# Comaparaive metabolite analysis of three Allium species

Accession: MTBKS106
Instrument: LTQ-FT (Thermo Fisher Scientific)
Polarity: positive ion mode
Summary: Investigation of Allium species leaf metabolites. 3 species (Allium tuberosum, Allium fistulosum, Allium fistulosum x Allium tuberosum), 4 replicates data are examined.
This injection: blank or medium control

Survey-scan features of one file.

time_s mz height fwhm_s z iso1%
9 235.181 3.3e5 10 - -
9 311.002 7.6e4 12 - -
9 267.951 5.3e4 16 - -
23 235.181 3.4e5 21 1 13
23 311.995 2.0e5 44 - -
24 308.001 5.6e5 35 1 12
24 265.954 6.4e4 18 - -
28 610.295 5.5e4 28 - -
36 311.001 6.2e4 12 - -
46 309.005 6.5e4 9 - -
49 309.999 5.1e5 12 - -
49 311.996 1.9e5 7 - -
50 235.181 3.3e5 29 1 12
50 265.954 6.6e4 7 - -
55 309.999 4.8e5 6 - -
55 235.181 3.1e5 7 - -
59 376.038 8.1e4 6 - -
61 609.273 3.6e5 13 - -
62 309.004 7.1e4 19 - -
62 265.955 5.3e4 9 1 18
65 311.995 1.8e5 12 - -
72 308.001 7.7e5 32 - -
72 309.998 7.1e5 9 1 13
72 267.951 7.2e4 18 - -
75 376.039 8.2e4 13 - -
77 235.181 3.9e5 20 - -
77 265.954 8.6e4 47 - -
78 308.001 6.6e5 25 1 12
81 235.181 3.1e5 39 - -
81 311.996 1.8e5 12 - -
86 376.040 6.8e4 15 - -
103 609.261 2.0e5 20 - -
103 610.294 7.4e4 9 - -
103 267.951 6.4e4 12 - -
112 308.002 5.2e5 10 1 14
112 311.995 2.1e5 23 - -
112 311.001 7.5e4 23 - -
116 309.005 7.0e4 10 - -
121 308.001 5.9e5 38 - -
124 308.002 4.9e5 7 - -
124 235.181 3.6e5 22 1 13
124 267.952 5.5e4 7 - -
137 235.181 4.1e5 22 1 12
137 311.995 2.6e5 29 1 10
137 376.039 1.1e5 19 - -
137 311.002 9.2e4 9 - -
137 309.004 8.8e4 53 - -
137 265.955 7.7e4 12 - -
137 308.004 5.9e4 7 - -
159 309.998 7.7e5 7 - -
159 311.995 2.8e5 19 1 10
159 376.038 1.0e5 25 - -
160 308.001 8.0e5 51 - -
160 235.181 3.8e5 16 1 12
160 553.597 8.6e4 95 - -
160 540.613 8.3e4 6 3 72
160 267.951 6.7e4 56 - -
160 609.241 5.9e4 261 - -
160 811.377 5.8e4 79 - -
162 311.996 1.9e5 10 1 14
166 235.181 2.9e5 7 - -
169 311.996 1.8e5 7 - -
171 235.181 3.2e5 9 - -
181 309.999 5.0e5 9 1 15
181 235.181 3.4e5 13 - -
182 309.004 6.8e4 18 1 13
188 309.998 6.3e5 28 - -
188 308.002 5.6e5 7 1 15
188 235.181 3.5e5 4 1 14
188 265.954 8.0e4 60 - -
194 311.001 5.9e4 10 - -
201 376.040 6.8e4 13 - -
204 235.181 3.2e5 10 - -
204 311.995 1.9e5 16 - -
204 311.001 6.8e4 6 - -
212 309.999 5.8e5 10 1 14
212 235.181 3.2e5 13 1 14
212 376.040 9.2e4 12 - -
212 267.951 5.8e4 31 - -
220 610.295 5.6e4 12 - -
226 311.001 5.7e4 6 - -
234 235.181 3.2e5 24 - -
234 311.001 6.9e4 9 - -
238 309.005 7.5e4 7 - -
240 235.181 3.7e5 6 1 12
240 311.995 1.9e5 23 - -
240 376.039 1.0e5 15 - -
241 267.951 5.2e4 7 - -
244 235.180 2.7e5 4 1 16
244 265.954 5.3e4 9 - -
254 308.002 5.3e5 9 1 13
254 609.273 4.0e5 15 - -
254 235.181 3.5e5 13 1 13
254 311.995 2.1e5 41 1 12
254 611.288 1.4e5 56 - -
254 376.039 1.1e5 13 - -
260 309.999 5.8e5 12 - -
260 308.001 5.2e5 57 - -
270 308.002 4.6e5 7 - -
270 309.999 4.6e5 7 - -
270 235.181 3.2e5 18 - -
270 265.955 5.9e4 18 - -
272 610.294 5.7e4 12 - -
279 309.999 4.8e5 7 - -
279 308.002 4.6e5 9 - -
279 235.181 3.2e5 6 1 14
288 309.999 4.7e5 9 - -
292 235.181 3.1e5 12 1 12
292 311.995 1.9e5 18 - -
301 309.998 7.3e5 15 1 13
301 308.002 6.6e5 7 1 13
301 376.038 1.2e5 16 - -
301 267.951 8.0e4 7 - -
301 810.454 6.3e4 7 2 75
301 609.241 6.2e4 56 - -
303 235.181 4.2e5 7 - -
309 308.001 7.0e5 18 1 11
309 311.995 2.6e5 23 1 14
309 265.954 8.8e4 9 - -
309 540.614 6.6e4 6 - -
313 265.954 5.7e4 19 - -
314 609.262 1.8e5 6 - -
314 610.294 6.9e4 7 - -
328 235.181 3.2e5 16 - -
328 311.995 1.7e5 22 - -
332 265.954 6.0e4 9 - -
341 309.999 5.1e5 6 - -
341 308.002 4.5e5 6 - -
341 235.181 3.2e5 6 1 16
342 311.995 2.3e5 15 1 12
342 376.039 9.1e4 34 - -
342 265.954 6.4e4 13 - -
344 235.181 3.5e5 7 1 15
350 308.001 7.2e5 15 1 10
350 810.880 1.5e5 66 1 7
350 570.326 6.9e4 50 2 91
350 812.422 6.8e4 44 - -
350 811.379 6.6e4 7 - -
355 308.002 4.4e5 10 1 13
358 309.998 4.9e5 6 1 14
360 265.954 7.0e4 4 1 12
363 235.181 3.4e5 24 1 14
363 265.954 5.7e4 13 - -
367 309.998 4.7e5 18 1 13
390 389.111 7.8e4 82 - -
392 235.181 1.0e5 13 - -
396 250.990 5.2e4 15 - -
396 249.206 5.2e4 22 - -
398 266.233 6.0e4 11 - -
405 266.232 6.4e4 24 - -
411 463.130 1.3e5 163 - -
411 265.006 9.7e4 7 - -
412 537.149 9.3e4 447 1 14
412 214.003 8.3e4 16 - -
412 249.206 6.7e4 32 1 21
418 224.011 5.5e4 37 - -
423 266.232 7.1e4 23 - -
423 265.006 5.7e4 19 - -
428 235.180 1.4e5 28 - -
433 214.003 5.8e4 19 - -
437 265.006 6.4e4 23 - -
442 235.180 1.3e5 21 - -
449 480.156 1.0e5 248 - -
449 266.232 6.8e4 16 - -
449 406.138 6.6e4 144 - -
455 266.232 7.5e4 20 - -
458 380.032 7.6e4 259 - -
460 628.194 5.4e4 989 1 43
462 235.180 1.5e5 30 - -
468 265.006 8.3e4 22 - -
469 554.175 8.3e4 731 - -
483 250.991 6.6e4 13 - -
485 266.232 6.3e4 33 - -
486 274.006 1.2e5 26 - -
490 250.991 6.5e4 21 - -
501 274.006 1.1e5 30 - -
504 235.180 1.5e5 23 1 8
504 266.232 5.8e4 16 - -
509 250.991 7.3e4 34 - -
519 274.007 1.1e5 9 - -
520 235.180 1.3e5 45 - -
535 274.006 1.2e5 27 1 12
539 266.232 6.6e4 18 - -
551 235.181 1.1e5 7 1 22
557 250.991 6.6e4 31 - -
569 274.006 9.3e4 23 - -
575 235.180 1.2e5 31 1 12
578 250.991 7.5e4 12 - -
594 250.991 6.7e4 12 - -
595 235.181 9.9e4 7 - -
597 250.991 8.3e4 33 - -
621 274.006 9.6e4 39 - -
626 250.991 5.2e4 7 - -
639 235.181 1.0e5 7 - -
644 250.991 6.4e4 10 - -
647 250.991 7.2e4 26 - -
656 235.181 1.2e5 14 - -
663 274.007 9.0e4 10 - -
665 250.991 6.3e4 19 - -
666 235.181 1.1e5 10 - -
671 250.991 5.7e4 9 - -
677 250.991 6.1e4 20 - -
682 235.181 8.0e4 7 - -
697 274.007 1.2e5 21 - -
700 235.180 1.2e5 16 - -
700 250.991 5.3e4 29 - -
720 274.007 1.4e5 15 - -
738 235.180 1.3e5 45 - -
742 274.007 1.5e5 13 - -
750 274.006 1.6e5 35 - -
757 235.180 1.3e5 23 - -
780 274.007 1.7e5 9 1 10
782 235.180 1.3e5 17 - -
787 274.007 1.5e5 8 - -
787 235.180 1.2e5 9 - -
791 274.006 1.7e5 45 - -
795 235.180 1.3e5 19 - -
797 224.012 5.3e4 36 - -
806 274.006 1.7e5 15 - -
810 235.181 1.1e5 19 - -
823 274.006 1.6e5 16 1 13
825 224.012 6.2e4 28 - -
832 274.006 1.6e5 17 - -
832 235.180 1.2e5 9 - -
843 306.999 1.1e5 20 - -
847 224.012 5.4e4 6 - -
851 235.180 1.5e5 26 1 15
854 235.181 1.3e5 9 - -
858 224.012 5.3e4 7 - -
861 224.011 8.2e4 47 - -
863 274.006 1.2e5 20 - -
869 306.999 1.1e5 29 - -
871 380.033 5.5e4 7 - -
878 235.180 1.7e5 27 - -
878 266.232 5.7e4 22 - -
880 274.007 1.1e5 11 - -
883 274.007 9.7e4 7 - -
883 380.032 7.3e4 127 - -
887 241.074 6.3e4 36 - -
890 306.999 1.2e5 34 - -
892 274.007 8.9e4 10 - -
897 235.181 1.4e5 7 - -
901 224.012 6.7e4 35 - -
903 274.007 9.4e4 9 - -
910 235.181 1.3e5 7 - -
926 235.180 1.7e5 32 - -
928 380.032 8.2e4 42 - -
931 224.012 7.0e4 25 - -
933 235.181 1.5e5 7 - -
933 306.999 1.3e5 19 - -
936 241.074 6.2e4 12 - -
945 224.012 6.4e4 24 - -
950 224.012 5.6e4 7 - -
952 274.006 8.8e4 42 - -
968 224.012 5.7e4 10 - -
976 235.181 1.5e5 7 - -
983 235.181 1.5e5 7 1 18
986 235.180 1.7e5 41 1 16
990 224.012 7.0e4 27 - -
992 274.006 7.5e4 36 - -
997 306.999 9.9e4 19 - -
1005 306.999 9.6e4 9 - -
1005 380.033 8.4e4 14 - -
1007 224.012 6.6e4 38 - -
1012 235.180 1.9e5 41 - -
1017 235.181 1.6e5 7 - -
1026 378.036 1.8e5 9 - -
1028 306.999 1.1e5 45 - -
1029 235.181 1.5e5 12 - -
1031 274.006 6.4e4 20 - -
1044 235.180 1.7e5 18 - -
1044 224.012 6.2e4 6 - -
1054 224.012 7.8e4 36 - -
1057 380.032 1.0e5 130 - -
1067 235.180 1.9e5 23 1 10
1067 274.006 5.3e4 30 - -
1070 235.181 1.7e5 7 - -
1075 235.181 1.7e5 10 - -
1080 306.999 1.2e5 35 1 12
1087 235.180 2.1e5 15 - -
1097 235.180 1.9e5 31 1 18
1099 224.012 8.2e4 24 - -
1100 235.181 1.7e5 7 1 20
1110 306.999 1.4e5 69 1 13
1114 427.041 8.0e4 124 - -
1120 241.074 9.6e4 9 - -
1125 241.075 6.4e4 10 - -
1152 224.012 9.0e4 54 - -
1154 241.074 6.2e4 31 - -
1162 235.180 2.2e5 48 - -
1168 224.012 7.9e4 21 - -
1169 379.038 5.2e4 287 - -
1174 235.180 2.0e5 19 - -
1180 306.999 1.2e5 17 - -
1180 380.033 8.0e4 12 - -
1190 224.012 9.2e4 13 - -
1198 235.180 2.2e5 22 1 16
1198 306.999 1.1e5 15 - -
1205 235.181 1.9e5 12 - -
1210 235.180 2.1e5 15 - -
1213 306.999 1.1e5 33 - -
1219 235.180 1.8e5 5 - -
1221 224.012 8.4e4 5 - -
1224 378.036 2.1e5 8 - -
1229 224.012 9.5e4 20 - -
1243 235.180 2.3e5 26 - -
1247 378.036 2.2e5 7 - -
1250 224.012 8.8e4 11 - -
1252 235.181 2.0e5 7 - -
1254 224.012 1.0e5 9 - -
1261 306.999 1.1e5 14 - -
1270 224.012 1.1e5 23 - -
1274 241.075 8.6e4 18 - -
1278 241.074 9.2e4 16 - -
1279 235.180 2.1e5 49 - -
1281 306.999 1.1e5 49 - -
1294 224.012 1.2e5 18 - -
1294 306.999 9.2e4 9 1 12
1298 380.032 1.2e5 47 - -
1313 241.074 6.9e4 45 - -
1321 235.180 2.3e5 28 - -
1324 241.074 5.9e4 28 - -
1330 306.999 1.0e5 28 - -
1340 235.180 2.2e5 8 1 16
1340 224.012 1.1e5 11 - -
1342 357.061 6.0e4 58 - -
1343 306.999 1.0e5 48 - -
1354 241.074 6.0e4 18 - -
1360 235.180 2.2e5 22 - -
1361 469.353 5.9e4 769 - -
1370 224.012 9.9e4 11 - -
1383 235.181 1.9e5 9 1 24
1387 306.999 8.1e4 15 - -
1392 224.012 1.1e5 7 - -
1403 224.012 1.4e5 66 1 7
1403 306.999 9.1e4 15 - -
1405 241.074 7.5e4 20 - -
1407 427.041 9.9e4 306 - -
1411 241.074 7.8e4 16 - -
1411 357.061 6.1e4 53 - -
1413 386.015 1.5e5 428 - -
1416 235.180 2.2e5 45 1 19
1418 224.012 1.3e5 12 - -
1418 306.999 9.4e4 45 - -
1420 378.036 2.4e5 7 - -
1430 241.074 7.8e4 20 - -
1438 357.061 6.6e4 31 - -
1443 235.180 2.3e5 28 - -
1449 241.074 8.9e4 26 - -
1467 224.012 1.6e5 50 - -
1471 235.180 2.2e5 35 1 20
1471 142.097 5.3e4 33 - -
1476 241.074 1.0e5 24 - -
1480 235.181 2.3e5 11 - -
1480 357.061 7.4e4 49 - -
1482 306.999 8.4e4 24 1 15
1490 235.180 2.2e5 5 - -
1495 306.999 7.7e4 21 - -
1497 224.012 1.6e5 40 - -
1500 241.074 1.1e5 18 1 9
1502 357.061 6.7e4 37 - -
1509 235.181 2.1e5 7 - -
1509 469.353 6.3e4 313 - -
1513 235.180 2.3e5 12 - -
1513 224.012 1.6e5 7 - -
1516 306.999 8.6e4 12 - -
1518 224.012 1.7e5 9 - -
1518 241.075 9.5e4 9 - -
1521 224.012 1.8e5 30 - -
1525 224.012 1.5e5 9 - -
1525 306.999 7.2e4 16 - -
1528 235.181 2.3e5 7 - -
1528 241.074 1.3e5 30 - -
1532 235.180 2.3e5 21 - -
1535 306.999 5.5e4 9 1 23
1541 380.033 1.1e5 9 - -
1546 235.180 2.6e5 30 - -
1553 379.038 5.8e4 36 - -
1555 235.181 2.3e5 7 - -
1558 224.012 9.1e4 14 - -
1560 241.075 1.2e5 7 - -
1566 241.074 1.4e5 9 1 9
1573 224.012 9.1e4 21 - -
1576 241.075 1.2e5 7 - -
1576 540.611 5.3e4 181 - -
1578 235.180 2.8e5 39 - -
1585 224.012 8.9e4 16 - -
1585 377.041 5.3e4 36 1 28
1587 241.074 1.4e5 16 - -
1598 315.094 7.4e4 11 - -
1602 224.012 8.4e4 22 - -
1603 235.180 2.6e5 14 - -
1607 224.186 8.1e4 12 - -
1614 224.012 9.5e4 25 - -
1618 241.075 1.4e5 7 - -
1621 235.181 2.3e5 7 - -
1621 224.012 8.2e4 16 - -
1627 1118.719 8.2e4 1244 1 74
1640 378.036 2.9e5 7 - -
1640 241.075 1.3e5 11 - -
